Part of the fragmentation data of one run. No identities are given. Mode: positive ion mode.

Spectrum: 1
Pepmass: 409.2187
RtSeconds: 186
Mz: [98.068,107.052,115.958,121.101,135.000,143.010,149.087,149.130,175.152,189.087,201.006,202.091,211.075,263.082,347.136,371.154,389.193,391.213,393.221,395.159,407.207,409.221]
int: [7.5,7.5,7.9,13.2,7.7,8.4,7.9,8.7,7.9,8.2,7.7,8.2,7.7,7.7,8.4,8.9,9.6,23.3,11.1,8.7,39.7,100.0]

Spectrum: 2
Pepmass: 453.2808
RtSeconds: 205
Mz: [95.048,110.071,123.039,123.082,124.077,141.052,147.078,159.076,166.082,254.139,267.117,281.062,348.209,351.220,394.233,433.293,435.235,435.273,451.188,451.232,451.264,453.282]
int: [6.2,6.2,6.0,6.4,6.4,6.4,8.3,6.7,6.2,6.6,6.4,6.4,7.4,8.6,8.3,8.1,12.1,6.2,9.0,34.7,37.3,100.0]

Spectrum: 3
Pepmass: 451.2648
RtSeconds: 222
Mz: [147.119,163.111,176.086,177.094,190.063,193.117,251.131,260.172,263.045,265.137,285.019,302.100,309.130,335.181,376.204,393.217,433.252,434.259,435.244,436.274,449.248,451.268]
int: [8.6,8.3,6.6,7.2,6.6,6.4,8.1,6.8,7.3,8.8,6.6,6.4,11.7,14.7,7.0,11.6,8.1,7.0,8.6,16.5,22.4,100.0]

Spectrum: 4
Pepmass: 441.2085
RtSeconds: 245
Mz: [81.068,98.060,109.066,111.080,123.083,125.098,127.110,133.102,137.097,175.097,196.106,197.074,204.043,211.095,245.131,248.143,267.120,275.197,335.047,359.208,439.247,441.207]
int: [8.0,8.7,8.2,15.4,8.9,14.5,8.5,8.2,10.5,14.7,7.8,9.8,8.5,17.6,12.5,8.2,23.8,13.6,8.7,8.9,8.2,100.0]

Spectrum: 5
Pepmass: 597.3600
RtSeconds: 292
Mz: [99.043,125.093,149.097,151.075,177.094,195.101,204.109,209.154,225.108,227.132,245.138,277.150,277.180,295.081,349.201,351.210,354.228,428.205,577.337,579.342,595.347,597.358]
int: [20.0,8.7,8.0,8.5,8.0,8.0,12.2,9.1,10.7,10.4,13.3,8.7,9.6,8.5,12.8,12.0,8.5,8.7,8.5,13.5,15.0,100.0]

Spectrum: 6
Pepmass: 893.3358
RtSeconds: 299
Mz: [137.061,145.029,151.073,161.062,175.077,177.055,178.062,179.069,183.100,196.115,201.059,201.130,247.061,309.105,311.091,316.123,350.155,351.160,355.118,451.293,457.141,636.754]
int: [13.3,23.8,12.1,9.6,8.0,100.0,20.3,9.1,6.9,7.3,16.4,6.9,8.7,7.5,8.5,8.0,7.8,8.0,14.1,8.0,7.8,7.5]

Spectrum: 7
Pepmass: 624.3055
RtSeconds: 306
Mz: [151.076,189.115,208.960,209.078,223.142,227.131,245.072,245.138,330.017,331.958,351.958,393.971,415.972,435.199,437.213,438.216,475.999,477.988,540.005,558.015,622.028,624.303]
int: [3.7,3.8,3.6,11.1,3.5,7.6,3.6,3.2,3.4,5.2,4.8,7.9,3.3,14.8,10.1,3.9,4.8,7.0,14.2,5.7,100.0,28.4]

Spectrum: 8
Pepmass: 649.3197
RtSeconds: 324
Mz: [107.086,125.096,189.116,211.094,227.126,249.110,283.154,287.127,333.167,340.275,355.146,388.240,415.225,461.213,464.288,475.225,476.237,493.274,611.334,647.327,647.416,649.319]
int: [9.9,13.9,11.4,12.7,21.3,22.2,8.7,9.9,10.6,12.1,7.8,9.5,8.5,18.0,8.2,9.5,10.4,8.0,8.0,12.1,11.6,100.0]

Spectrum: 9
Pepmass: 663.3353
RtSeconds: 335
Mz: [125.098,153.092,181.125,183.103,184.071,189.120,215.145,227.129,245.137,247.109,249.110,250.116,253.213,273.153,288.195,355.152,397.226,437.216,475.232,476.237,493.260,663.332]
int: [19.2,13.4,12.9,21.2,24.7,12.9,14.6,58.1,15.7,14.4,29.0,13.9,13.6,13.1,13.9,27.3,14.9,12.9,17.7,12.9,12.9,100.0]

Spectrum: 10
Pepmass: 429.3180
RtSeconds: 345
Mz: [70.959,83.087,95.087,111.112,131.004,147.068,152.970,162.991,212.101,214.156,221.196,223.134,227.183,329.171,331.215,349.230,369.136,387.148,394.202,411.358,427.307,429.316]
int: [8.7,9.4,11.3,9.7,8.4,10.8,10.0,9.4,9.7,8.4,8.7,9.2,8.4,9.2,14.2,9.4,8.4,13.9,8.7,8.9,9.7,100.0]

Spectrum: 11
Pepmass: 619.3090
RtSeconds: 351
Mz: [97.102,125.095,149.135,171.111,189.111,213.115,227.129,351.960,353.953,393.968,397.221,411.273,415.230,455.984,477.993,499.359,500.362,539.940,540.001,558.013,617.357,619.309]
int: [3.8,5.6,3.6,4.4,8.3,3.9,12.4,6.1,4.2,4.7,6.1,4.2,5.1,6.4,9.8,11.8,4.1,4.0,13.0,6.4,5.6,100.0]

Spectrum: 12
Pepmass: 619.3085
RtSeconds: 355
Mz: [125.096,153.088,161.092,171.102,189.111,193.122,213.113,227.128,245.141,369.230,387.235,413.971,415.228,443.263,455.989,477.993,499.361,540.004,558.016,585.358,617.327,619.309]
int: [21.6,6.5,6.2,11.1,11.1,6.4,6.2,13.8,10.7,7.0,7.3,6.4,6.3,7.7,6.9,8.3,7.8,20.5,8.6,6.3,7.0,100.0]

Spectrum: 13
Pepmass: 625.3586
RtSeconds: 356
Mz: [93.068,109.068,109.101,133.099,159.094,175.111,209.123,223.131,227.131,239.127,281.191,393.978,409.218,437.221,437.253,438.255,465.241,477.999,558.022,622.029,623.030,625.354]
int: [11.2,11.0,13.3,12.1,14.8,16.4,12.5,13.3,11.4,22.9,11.0,13.7,13.3,17.5,14.6,11.6,12.9,15.8,15.4,100.0,59.5,68.8]

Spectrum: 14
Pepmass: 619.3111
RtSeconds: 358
Mz: [189.110,199.107,213.114,227.126,289.160,289.951,335.232,351.945,393.968,397.221,413.981,415.234,444.293,477.989,499.356,500.364,540.009,541.005,558.016,568.323,617.439,619.309]
int: [5.0,3.4,3.9,13.8,3.6,3.8,5.1,3.6,7.1,4.4,4.2,5.9,3.6,4.9,6.2,4.0,15.7,3.6,6.8,3.7,4.5,100.0]

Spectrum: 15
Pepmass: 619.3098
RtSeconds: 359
Mz: [107.088,125.096,125.995,165.098,175.075,189.114,217.146,227.131,292.920,393.969,397.221,413.982,415.970,417.256,455.990,475.991,477.989,499.362,500.360,540.006,558.021,619.310]
int: [5.0,7.0,5.2,3.8,4.5,6.5,4.6,5.9,4.2,9.1,5.4,4.9,4.9,4.4,4.2,6.7,6.4,8.6,4.4,15.5,4.4,100.0]

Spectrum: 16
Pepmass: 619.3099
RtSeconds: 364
Mz: [143.105,189.113,199.139,213.111,227.129,245.135,274.936,289.941,311.948,351.962,413.976,415.230,415.982,475.998,477.987,499.362,500.367,515.343,539.349,540.005,558.016,619.309]
int: [2.5,1.9,2.0,2.5,5.2,1.8,3.0,2.2,2.3,2.0,2.7,2.8,2.5,2.8,3.1,6.5,3.8,2.0,1.9,6.2,2.7,100.0]

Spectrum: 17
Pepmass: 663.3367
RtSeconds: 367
Mz: [145.101,151.112,159.115,163.110,167.105,175.148,184.074,189.118,190.120,207.103,213.111,227.127,301.174,413.256,415.231,455.350,457.385,543.390,563.410,661.364,661.431,663.336]
int: [1.9,1.7,1.7,2.1,2.9,1.7,3.1,1.5,1.9,1.6,1.8,4.0,1.8,2.1,1.8,1.5,1.7,3.8,2.4,1.8,2.1,100.0]

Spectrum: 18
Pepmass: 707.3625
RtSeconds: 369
Mz: [93.072,135.114,153.086,171.102,173.117,184.072,227.124,239.136,267.166,361.208,383.182,411.253,597.462,605.428,606.382,606.430,607.432,608.428,704.427,705.387,705.433,707.362]
int: [2.7,3.8,3.1,3.8,3.7,3.3,4.5,2.8,2.7,2.6,3.7,2.7,2.9,8.5,2.8,6.6,7.2,3.9,5.0,3.9,4.8,100.0]

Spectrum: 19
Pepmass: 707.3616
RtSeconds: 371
Mz: [135.079,149.096,153.092,161.097,167.101,179.103,184.075,225.161,227.133,245.140,249.149,263.128,275.201,293.217,393.276,397.263,409.240,606.435,607.428,705.393,705.443,707.359]
int: [9.7,9.9,11.2,9.0,10.5,9.9,8.6,8.0,11.8,8.4,9.5,11.2,9.9,9.5,10.3,10.5,7.8,7.7,10.5,9.3,15.7,100.0]

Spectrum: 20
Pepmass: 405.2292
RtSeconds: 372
Mz: [81.069,95.048,95.089,97.115,171.116,176.086,177.115,185.134,205.046,223.065,225.046,226.038,241.166,243.095,283.263,284.267,285.270,291.157,325.271,402.354,403.279,403.357]
int: [3.6,3.6,4.2,3.6,3.5,3.8,4.4,3.9,3.8,3.9,5.1,4.0,4.0,4.2,100.0,65.2,12.8,4.1,10.3,4.6,13.2,4.5]

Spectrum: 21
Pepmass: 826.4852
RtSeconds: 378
Mz: [107.085,125.094,149.096,171.101,189.110,227.128,228.129,245.138,246.143,255.233,313.274,314.275,315.286,400.314,483.368,484.365,515.269,537.349,790.507,823.470,823.556,826.477]
int: [7.3,9.9,5.7,5.2,14.6,74.1,20.0,100.0,10.6,15.4,92.9,17.3,8.5,4.7,36.6,11.4,6.6,4.7,5.5,5.7,7.3,7.7]

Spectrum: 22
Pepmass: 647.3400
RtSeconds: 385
Mz: [83.065,89.058,91.056,102.071,117.067,119.088,121.102,173.095,177.116,203.123,205.123,213.111,215.140,227.125,283.178,413.256,441.285,527.397,528.382,529.404,644.404,647.340]
int: [2.0,2.0,2.0,2.3,1.9,2.4,2.5,2.3,2.0,2.1,2.4,2.0,1.9,2.5,2.4,2.6,2.0,5.0,2.0,2.7,2.1,100.0]

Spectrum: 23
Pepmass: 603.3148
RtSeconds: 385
Mz: [97.101,109.108,123.079,133.086,151.111,163.108,171.105,175.114,189.112,217.198,227.130,247.219,275.141,305.266,323.265,367.186,381.215,405.226,483.362,484.363,601.359,603.314]
int: [6.8,5.6,5.6,4.7,5.2,4.8,9.0,4.9,9.4,4.7,11.8,4.7,5.6,4.7,5.5,4.8,4.9,5.1,9.5,6.5,5.6,100.0]

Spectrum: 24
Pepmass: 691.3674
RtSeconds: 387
Mz: [133.088,137.130,167.107,175.110,187.127,187.147,189.114,221.134,227.127,239.124,249.157,264.155,269.160,297.191,382.262,393.223,571.425,572.423,591.432,657.436,689.370,691.367]
int: [3.1,2.6,2.7,2.1,2.0,2.3,3.3,2.5,5.3,2.7,2.4,2.4,2.0,2.4,2.4,2.2,2.1,2.2,3.3,2.5,3.7,100.0]

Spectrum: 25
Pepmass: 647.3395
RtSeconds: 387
Mz: [121.105,133.088,149.097,155.146,167.108,215.142,225.131,237.113,254.210,269.171,271.021,277.222,291.225,315.284,319.218,325.255,377.288,527.392,528.395,609.404,645.391,647.341]
int: [2.3,2.9,2.2,1.9,3.0,1.9,2.9,2.0,1.8,2.2,1.9,2.2,1.8,2.2,1.8,2.2,2.0,5.6,2.0,2.0,4.2,100.0]

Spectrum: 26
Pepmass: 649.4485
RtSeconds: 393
Mz: [125.091,167.110,177.091,183.115,184.073,200.153,205.122,211.149,213.108,227.127,287.178,289.151,297.249,341.706,409.224,473.181,527.397,567.387,568.379,607.338,647.339,649.448]
int: [3.1,3.4,3.9,5.2,5.0,3.4,3.5,4.1,3.9,5.9,3.0,3.3,3.1,3.0,3.3,3.0,5.7,6.3,3.0,3.4,100.0,81.0]

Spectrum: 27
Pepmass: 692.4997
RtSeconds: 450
Mz: [89.058,95.086,109.099,133.085,179.066,183.102,227.129,231.172,255.231,269.133,269.246,305.167,309.280,311.295,331.184,365.155,393.214,519.325,523.367,689.467,690.466,692.498]
int: [6.2,5.8,5.4,6.5,4.1,4.1,4.4,6.2,9.2,4.3,6.6,5.7,8.9,6.0,6.6,4.9,5.0,4.3,6.2,6.0,5.6,100.0]

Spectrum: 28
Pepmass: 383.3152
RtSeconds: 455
Mz: [95.083,109.064,124.117,130.123,159.114,163.114,173.110,180.889,184.071,197.114,214.253,215.258,217.162,227.182,259.164,260.150,277.266,281.186,349.284,363.172,363.270,383.313]
int: [11.5,10.6,6.2,6.2,5.9,6.4,6.0,5.9,6.2,6.4,18.8,11.5,7.9,6.2,6.8,6.6,6.9,6.0,6.8,6.0,6.2,100.0]

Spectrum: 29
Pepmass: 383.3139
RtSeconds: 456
Mz: [105.073,113.014,180.179,195.090,214.253,215.262,222.106,252.058,281.043,321.278,323.148,340.302,363.164,383.313]
int: [3.8,3.8,3.6,4.7,17.3,3.5,3.6,3.4,3.8,3.7,2.6,4.8,4.5,100.0]

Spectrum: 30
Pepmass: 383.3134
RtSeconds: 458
Mz: [93.072,97.065,119.075,121.112,124.066,130.048,134.106,137.060,145.104,200.233,211.095,214.252,239.283,308.238,381.329,381.420,383.312]
int: [0.6,0.7,0.6,0.6,0.6,0.6,1.4,0.6,0.6,0.8,0.6,2.4,0.6,0.6,0.9,0.6,100.0]

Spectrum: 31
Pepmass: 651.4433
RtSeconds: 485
Mz: [111.081,121.101,163.113,167.107,183.102,211.096,212.100,227.128,255.234,283.261,303.092,309.281,321.217,349.247,395.200,463.339,477.352,489.356,491.328,493.347,649.431,651.443]
int: [6.3,13.7,8.5,5.7,6.8,15.3,8.8,10.0,9.3,6.8,6.4,7.9,6.1,7.9,23.4,7.7,11.4,6.0,6.6,6.1,19.1,100.0]

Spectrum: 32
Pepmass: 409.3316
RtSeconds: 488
Mz: [93.068,95.085,109.063,133.095,152.141,173.102,173.136,197.134,213.955,215.265,217.195,228.268,229.263,230.276,242.282,257.038,281.182,319.214,338.174,351.178,371.273,407.171]
int: [19.0,40.0,15.5,17.5,17.5,18.5,15.5,16.0,15.5,17.0,15.5,100.0,46.5,20.5,62.5,17.0,17.0,16.5,21.5,21.0,17.0,24.0]

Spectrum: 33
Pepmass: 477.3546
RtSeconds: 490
Mz: [111.078,121.090,123.052,123.114,125.100,133.100,153.053,171.014,177.093,177.124,191.181,197.072,219.107,223.135,298.337,305.110,307.109,325.112,363.173,475.327,475.373,477.354]
int: [7.4,7.7,8.2,7.4,7.4,7.7,7.4,6.2,6.2,9.7,5.4,8.2,8.9,7.7,7.7,8.2,5.7,7.4,5.7,5.4,5.7,100.0]

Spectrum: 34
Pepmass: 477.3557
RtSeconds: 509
Mz: [91.060,99.048,103.011,109.106,121.024,121.101,143.108,159.120,169.086,171.019,171.120,177.174,205.198,251.058,421.184,464.315,477.355]
int: [7.4,6.5,6.8,6.8,7.0,6.5,6.8,7.2,7.2,8.3,7.0,6.8,7.2,4.8,8.1,5.4,100.0]

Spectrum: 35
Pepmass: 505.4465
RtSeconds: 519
Mz: [85.098,95.083,97.102,107.050,117.091,119.091,129.092,134.097,141.057,151.090,153.050,169.048,210.087,221.134,228.199,275.207,285.211,301.047,313.311,321.164,503.299,503.369]
int: [63.3,51.5,50.0,55.9,85.3,47.0,45.6,67.6,47.0,45.6,63.3,51.5,50.0,47.0,51.5,45.6,47.0,48.5,50.0,51.5,100.0,70.6]

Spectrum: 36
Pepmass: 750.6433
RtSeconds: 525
Mz: [89.058,177.112,255.232,256.235,257.241,269.247,270.249,281.248,283.263,284.265,285.270,747.532,748.532,750.642]
int: [2.0,2.4,49.7,9.7,2.9,29.7,6.2,2.5,100.0,21.6,3.3,6.5,5.5,10.7]

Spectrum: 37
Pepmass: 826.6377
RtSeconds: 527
Mz: [115.075,117.092,149.096,157.099,175.110,225.184,226.187,227.199,231.163,309.276,367.206,389.241,397.220,483.364,487.298,563.392,621.419,679.468,795.537,823.687,824.588,826.644]
int: [29.6,22.4,22.8,19.6,30.4,46.0,31.6,18.8,18.0,21.6,20.8,20.4,23.2,18.4,22.4,25.2,20.8,19.2,19.6,21.2,25.6,100.0]

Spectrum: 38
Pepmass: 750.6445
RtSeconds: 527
Mz: [255.232,256.236,269.248,270.252,283.263,284.266,285.270,747.506,748.513,750.642]
int: [57.2,10.0,21.7,4.7,100.0,20.5,3.7,5.0,3.7,6.3]

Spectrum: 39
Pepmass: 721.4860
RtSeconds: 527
Mz: [95.082,125.095,137.099,151.111,207.098,223.133,233.177,239.127,251.127,261.151,277.174,283.258,363.215,364.229,465.247,505.352,533.383,677.456,678.466,718.495,719.505,721.487]
int: [9.0,8.8,10.6,10.3,8.2,10.5,9.6,9.0,11.8,9.7,8.0,8.2,11.5,8.5,21.1,14.9,14.7,10.5,10.6,16.5,37.3,100.0]

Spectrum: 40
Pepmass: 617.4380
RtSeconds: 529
Mz: [135.113,149.093,167.101,199.146,211.096,223.097,251.125,255.234,283.262,315.155,331.151,333.168,334.174,335.186,336.191,361.214,363.216,471.339,614.460,615.429,615.578,617.439]
int: [5.0,6.5,4.5,4.6,6.5,12.1,6.1,4.9,15.8,6.8,8.4,71.7,22.2,11.9,5.7,6.1,18.5,5.5,5.2,29.9,6.4,100.0]

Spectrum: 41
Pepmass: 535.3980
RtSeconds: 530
Mz: [95.052,95.087,123.119,135.117,205.121,222.228,227.141,235.136,248.232,261.145,263.241,280.267,281.269,282.279,298.272,299.286,308.292,403.213,515.339,532.370,533.383,535.397]
int: [3.0,3.1,3.9,2.3,2.7,2.3,2.5,2.6,2.6,3.0,7.4,10.5,3.7,14.8,5.2,3.1,6.4,2.4,2.5,4.0,6.5,100.0]

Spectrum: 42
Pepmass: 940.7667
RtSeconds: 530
Mz: [89.060,117.090,127.148,133.086,177.113,197.081,221.138,253.217,255.231,256.234,269.248,270.253,271.260,283.264,284.266,297.280,327.283,387.308,415.340,937.639,938.654,940.765]
int: [3.8,3.9,3.6,4.2,6.0,2.4,4.1,2.6,47.0,5.9,25.9,2.9,2.4,100.0,26.6,5.4,2.6,2.9,3.5,2.4,3.2,28.6]

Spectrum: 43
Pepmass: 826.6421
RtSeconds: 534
Mz: [123.079,149.129,153.091,195.137,207.139,221.222,240.242,281.248,282.251,283.257,347.180,485.275,505.338,569.340,619.398,621.422,679.459,737.499,823.475,823.570,824.567,826.644]
int: [12.1,12.6,16.6,21.5,14.4,13.9,14.9,19.8,13.1,11.6,12.6,13.6,17.3,13.1,12.1,20.6,15.8,17.6,13.4,19.8,26.5,100.0]

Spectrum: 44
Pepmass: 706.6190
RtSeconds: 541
Mz: [177.114,241.216,255.232,256.235,269.247,270.250,271.253,283.263,284.267,285.269,311.300,703.511,704.517,706.611]
int: [2.3,2.3,45.6,9.2,19.7,4.5,2.2,100.0,28.0,2.8,2.4,5.3,4.6,4.9]

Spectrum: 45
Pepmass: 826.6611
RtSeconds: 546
Mz: [125.095,175.133,193.123,197.131,199.168,227.201,228.181,228.205,255.232,269.246,281.250,285.282,319.188,443.284,488.312,571.358,679.441,822.572,823.554,823.619,824.565,824.616]
int: [6.4,7.1,7.9,8.0,25.1,100.0,6.0,12.8,15.1,12.4,8.0,5.6,6.2,8.6,6.4,6.8,5.8,5.9,7.6,18.3,7.7,11.5]

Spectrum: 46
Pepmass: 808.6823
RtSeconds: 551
Mz: [89.060,109.063,117.091,133.082,177.113,221.142,253.215,254.218,255.231,256.237,269.247,270.252,281.243,283.262,284.266,297.276,298.284,415.337,805.565,806.555,807.044,808.685]
int: [2.9,3.2,4.4,3.0,5.3,4.8,8.6,4.8,37.6,7.4,22.9,6.9,6.0,100.0,15.6,6.8,3.3,2.7,5.1,5.7,3.5,15.2]

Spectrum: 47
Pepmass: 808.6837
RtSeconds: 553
Mz: [133.087,177.113,227.128,253.215,255.232,256.236,269.247,270.248,281.246,283.263,284.267,285.267,297.279,805.570,806.570,808.680]
int: [5.4,3.8,2.7,14.6,39.5,5.8,26.9,8.3,3.4,100.0,17.3,3.9,7.5,2.0,2.6,9.6]

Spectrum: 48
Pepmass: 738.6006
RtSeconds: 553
Mz: [107.086,161.135,169.034,199.170,223.140,227.200,279.155,283.261,284.257,293.177,375.217,401.227,445.294,485.283,486.285,499.378,735.462,735.490,735.570,736.546,736.587,738.592]
int: [6.9,6.2,6.3,10.0,6.6,31.4,6.4,7.8,7.0,10.4,7.5,15.6,16.6,14.4,7.9,6.5,9.0,10.0,20.4,13.7,6.5,100.0]

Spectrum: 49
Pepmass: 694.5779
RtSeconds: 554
Mz: [193.155,199.168,200.169,213.182,227.200,228.203,255.231,256.240,269.249,281.244,295.151,309.277,310.278,311.290,657.442,691.505,692.521]
int: [2.0,5.5,2.5,4.7,100.0,17.3,14.7,2.3,2.0,2.3,2.9,7.2,2.5,2.5,2.5,4.2,3.3]

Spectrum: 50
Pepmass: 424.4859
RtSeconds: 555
Mz: [111.047,111.110,191.145,203.180,214.249,218.131,219.177,223.095,224.232,228.267,229.272,242.282,243.294,256.298,257.294,262.976,305.185,321.158,329.156,407.075,422.231,424.486]
int: [2.3,2.2,2.3,1.8,8.4,2.2,2.2,3.4,2.2,4.6,1.9,15.4,1.9,3.4,2.4,2.2,2.2,2.6,2.8,2.5,2.2,100.0]

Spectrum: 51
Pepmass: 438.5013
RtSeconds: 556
Mz: [99.048,119.985,153.081,181.089,197.071,214.252,215.253,223.089,228.270,229.272,233.082,242.284,243.285,253.152,256.298,257.300,270.314,271.316,324.971,350.184,436.273,438.502]
int: [1.5,1.4,1.6,1.4,1.5,5.9,1.4,1.6,8.6,1.7,1.7,3.8,2.6,1.8,5.3,4.1,17.7,3.6,1.8,1.5,2.2,100.0]

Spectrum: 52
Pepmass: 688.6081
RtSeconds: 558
Mz: [107.085,177.108,255.232,267.156,281.247,282.251,295.263,309.278,310.282,311.286,317.169,377.234,401.231,402.235,403.239,405.224,429.266,431.278,685.455,685.500,686.500,688.600]
int: [4.2,4.0,7.7,3.8,44.2,9.2,21.0,100.0,27.5,5.9,5.4,6.1,32.5,16.2,7.4,3.9,4.3,11.5,3.9,15.1,21.0,4.0]

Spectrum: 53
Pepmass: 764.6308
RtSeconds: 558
Mz: [101.073,117.092,133.087,151.112,177.113,253.215,255.233,256.233,269.248,270.249,283.262,284.266,289.184,297.279,298.281,329.157,483.272,719.503,760.603,761.604,762.565,762.601]
int: [5.5,4.9,4.8,5.8,7.2,20.8,29.6,5.9,27.7,6.6,100.0,21.8,5.4,11.7,7.3,6.4,6.4,6.6,9.4,27.7,11.3,16.1]

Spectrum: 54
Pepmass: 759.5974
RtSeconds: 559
Mz: [117.092,123.083,151.109,175.134,255.233,256.277,257.276,275.202,281.253,283.264,307.267,311.298,335.294,417.335,447.273,473.288,477.289,501.282,756.519,757.031,757.574,759.598]
int: [1.1,0.8,1.2,0.9,0.8,0.7,0.8,0.7,0.8,2.8,0.8,0.9,1.4,0.7,1.3,1.1,0.7,0.8,0.9,0.9,6.0,100.0]

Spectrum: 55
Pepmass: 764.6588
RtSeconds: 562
Mz: [133.086,255.231,256.234,269.247,270.249,283.263,284.266,285.270,297.280,760.598,761.593,764.659]
int: [2.6,40.3,6.3,22.8,4.0,100.0,18.6,2.9,4.3,2.0,3.9,8.5]

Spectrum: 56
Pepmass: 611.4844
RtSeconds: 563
Mz: [79.056,163.108,167.106,179.069,179.105,198.087,227.198,228.208,255.231,261.194,277.179,283.263,299.160,311.280,327.196,329.207,457.367,458.361,608.460,609.452,609.503,611.484]
int: [3.7,3.8,5.1,6.3,4.4,3.8,4.5,5.3,4.7,3.8,3.7,6.0,5.0,4.8,9.5,8.1,4.8,5.0,5.8,9.4,9.7,100.0]

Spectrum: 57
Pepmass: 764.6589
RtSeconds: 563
Mz: [133.086,255.231,256.234,269.247,270.249,283.263,284.266,285.269,297.279,764.658]
int: [2.4,42.4,8.9,23.1,4.0,100.0,17.5,2.5,6.8,9.5]

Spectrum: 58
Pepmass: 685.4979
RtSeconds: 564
Mz: [109.065,167.106,267.232,281.246,282.249,309.275,345.201,347.227,361.237,375.213,377.228,399.213,400.215,401.229,402.233,403.235,427.239,431.274,681.524,682.529,683.488,685.498]
int: [3.0,3.2,4.7,16.4,5.1,5.4,4.0,3.5,3.4,2.8,4.4,4.7,3.3,100.0,21.4,5.0,2.8,6.2,2.7,15.2,6.0,52.4]

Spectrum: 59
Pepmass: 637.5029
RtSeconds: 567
Mz: [144.086,151.113,153.100,167.107,171.117,187.158,222.154,233.111,243.147,253.221,255.226,275.169,277.177,283.262,303.229,308.195,309.279,368.180,554.403,634.479,635.484,637.503]
int: [2.4,5.8,2.5,2.3,3.6,2.1,2.8,4.1,2.2,3.7,2.8,2.5,2.6,3.7,3.4,2.5,4.1,2.7,2.2,6.9,9.8,100.0]

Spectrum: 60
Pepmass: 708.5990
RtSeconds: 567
Mz: [94.072,123.112,135.116,137.135,167.113,177.115,199.170,213.184,227.201,228.206,241.217,242.223,255.232,269.249,281.244,283.264,309.279,399.214,427.248,705.532,706.532,708.591]
int: [2.9,3.0,2.9,2.8,4.0,2.8,16.1,3.2,100.0,15.7,26.4,7.2,14.4,3.7,3.6,5.7,7.7,3.1,3.3,10.6,2.8,7.0]

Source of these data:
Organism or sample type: Homo sapiens
Mass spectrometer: maXis
Method: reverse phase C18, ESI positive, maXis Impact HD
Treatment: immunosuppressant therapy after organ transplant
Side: Left
Time: clinic visit
Material: face skin swab
Extract: methanol 100%
Clinical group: transplant recipients, chronic illness
Data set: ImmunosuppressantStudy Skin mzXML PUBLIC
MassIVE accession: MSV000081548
